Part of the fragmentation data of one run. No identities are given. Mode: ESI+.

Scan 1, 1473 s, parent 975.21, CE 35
271.14;22, 353.11;72, 447.32;100, 529.12;54, 543.25;34, 623.27;31, 645.52;23, 681.06;22, 686.59;30, 703.25;27, 799.02;999, 931.50;30, 956.55;162, 957.40;46, 965.39;23

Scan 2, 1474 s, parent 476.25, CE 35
175.22;999, 192.59;50, 193.20;369, 227.20;31, 319.06;253, 357.29;53, 410.42;112, 411.32;45, 413.21;54, 415.44;37, 430.19;32, 431.23;38, 441.11;48, 456.41;38, 457.35;192, 458.09;327, 459.08;52, 460.04;76

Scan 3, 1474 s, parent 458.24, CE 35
133.20;69, 175.20;999, 193.08;21, 231.07;31, 249.15;68, 319.01;166, 405.34;34, 412.25;31, 413.25;35, 414.32;30, 423.01;74, 440.36;57, 441.22;27

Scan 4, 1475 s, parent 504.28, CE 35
175.15;902, 193.16;236, 235.11;27, 248.97;32, 319.00;134, 377.42;51, 378.50;64, 405.32;29, 417.46;29, 423.09;55, 441.25;46, 442.47;40, 459.31;251, 460.25;158, 472.19;33, 485.57;147, 486.23;999, 488.00;28

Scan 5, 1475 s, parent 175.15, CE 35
69.05;38, 81.07;23, 94.97;22, 105.02;77, 119.04;808, 130.09;23, 133.03;999, 147.13;153

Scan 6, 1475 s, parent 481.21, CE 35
245.27;30, 287.13;65, 289.14;999, 437.33;40, 463.19;886

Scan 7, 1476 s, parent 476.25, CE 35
147.17;24, 175.17;999, 193.06;622, 318.99;34, 410.46;23, 415.48;21, 457.97;69, 459.30;22

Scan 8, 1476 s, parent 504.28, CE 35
147.05;36, 175.15;999, 193.16;559, 235.21;20, 309.26;20, 312.12;55, 318.97;29, 377.28;68, 378.29;63, 405.12;23, 417.40;31, 441.18;21, 459.23;218, 460.22;136, 485.48;52, 486.18;269

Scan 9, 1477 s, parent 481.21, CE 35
245.18;45, 287.23;72, 289.15;999, 437.34;39, 463.16;168

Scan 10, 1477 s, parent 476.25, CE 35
175.16;581, 176.13;999, 193.09;342, 194.19;650, 251.05;39, 315.38;54, 391.21;55, 414.47;49, 416.24;115, 431.15;200, 432.11;51, 433.46;145, 445.18;35, 455.29;58, 459.28;134, 460.72;107, 461.78;54, 468.59;36

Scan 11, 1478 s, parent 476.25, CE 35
147.16;22, 175.18;999, 193.12;618

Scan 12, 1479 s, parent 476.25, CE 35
175.17;999, 176.25;771, 193.13;606, 194.20;631, 233.08;65, 251.20;46, 358.20;53, 364.22;40, 413.29;48, 414.10;58, 416.29;76, 431.03;278, 432.18;38, 433.27;134, 445.34;53, 458.52;161, 459.39;94, 460.88;114

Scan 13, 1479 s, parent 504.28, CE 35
147.11;33, 175.18;999, 193.11;714, 312.18;70, 377.26;26, 378.35;35, 459.22;82, 460.18;80, 486.20;57

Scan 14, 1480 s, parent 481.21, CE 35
245.18;39, 287.16;73, 289.11;999, 437.33;44, 463.31;22

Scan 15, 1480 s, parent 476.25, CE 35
147.16;20, 175.16;999, 193.08;642

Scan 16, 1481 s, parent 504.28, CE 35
147.16;31, 175.17;999, 193.19;696, 235.27;23, 312.16;70, 377.21;65, 378.34;35, 459.18;135, 460.34;66, 486.19;53

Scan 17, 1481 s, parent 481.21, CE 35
245.16;45, 287.14;79, 289.17;999, 437.33;43, 463.38;26

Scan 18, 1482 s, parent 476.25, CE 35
147.11;23, 175.19;999, 193.15;593

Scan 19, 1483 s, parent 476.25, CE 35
175.21;933, 176.28;999, 193.10;481, 194.16;559, 251.02;50, 279.37;49, 396.46;50, 413.58;73, 414.40;67, 416.42;55, 417.22;57, 431.17;729, 433.27;220, 441.02;80, 445.32;81, 459.22;252, 467.73;93, 468.36;62

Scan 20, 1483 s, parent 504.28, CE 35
175.19;999, 193.16;689, 312.10;72, 377.33;50, 378.42;35, 459.27;150, 460.38;94, 485.73;35, 486.39;79

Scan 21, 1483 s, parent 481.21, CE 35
245.22;46, 287.19;84, 289.12;999, 437.28;56, 463.40;67

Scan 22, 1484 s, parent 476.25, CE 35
147.18;23, 175.16;999, 193.14;642, 413.06;23, 431.24;48, 457.43;23, 458.34;29

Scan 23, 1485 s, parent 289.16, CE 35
235.16;81, 253.11;999, 271.03;442

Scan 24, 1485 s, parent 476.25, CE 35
175.23;714, 176.23;999, 193.15;450, 194.10;512, 251.01;108, 315.27;66, 390.98;85, 413.26;63, 414.25;158, 431.17;952, 432.25;87, 433.28;296, 441.26;98, 445.25;138, 448.30;61, 458.43;75, 459.33;341, 467.92;122

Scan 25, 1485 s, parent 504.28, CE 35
175.15;999, 193.22;609, 220.85;44, 231.10;95, 249.20;55, 312.13;73, 318.97;43, 378.39;50, 458.06;45, 459.35;245, 460.28;177, 467.50;27, 468.44;115, 469.10;138, 472.40;33, 485.73;179, 486.33;232, 488.41;40

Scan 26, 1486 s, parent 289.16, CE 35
235.12;70, 253.10;999, 271.03;485

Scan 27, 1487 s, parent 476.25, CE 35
175.17;999, 179.17;34, 193.10;718, 251.22;40, 329.26;42, 377.38;34, 394.97;71, 412.79;51, 413.41;162, 414.38;51, 415.39;50, 430.09;45, 431.18;56, 432.22;68, 444.10;29, 457.53;103, 458.22;126, 459.54;46

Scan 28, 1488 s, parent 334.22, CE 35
213.14;25, 235.18;30, 253.17;509, 270.98;373, 274.34;62, 289.06;999, 293.05;39, 314.25;25, 316.17;78

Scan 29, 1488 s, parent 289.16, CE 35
235.12;74, 253.12;999, 271.02;484

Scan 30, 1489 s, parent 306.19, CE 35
271.00;26, 289.04;999

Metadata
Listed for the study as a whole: Medicago truncatula, blank sample
MS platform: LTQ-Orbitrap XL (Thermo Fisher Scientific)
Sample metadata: treatment: Unlabeled; cultivar: Jemalong A17; organism: Medicago truncatula; tissue: shoot
Study: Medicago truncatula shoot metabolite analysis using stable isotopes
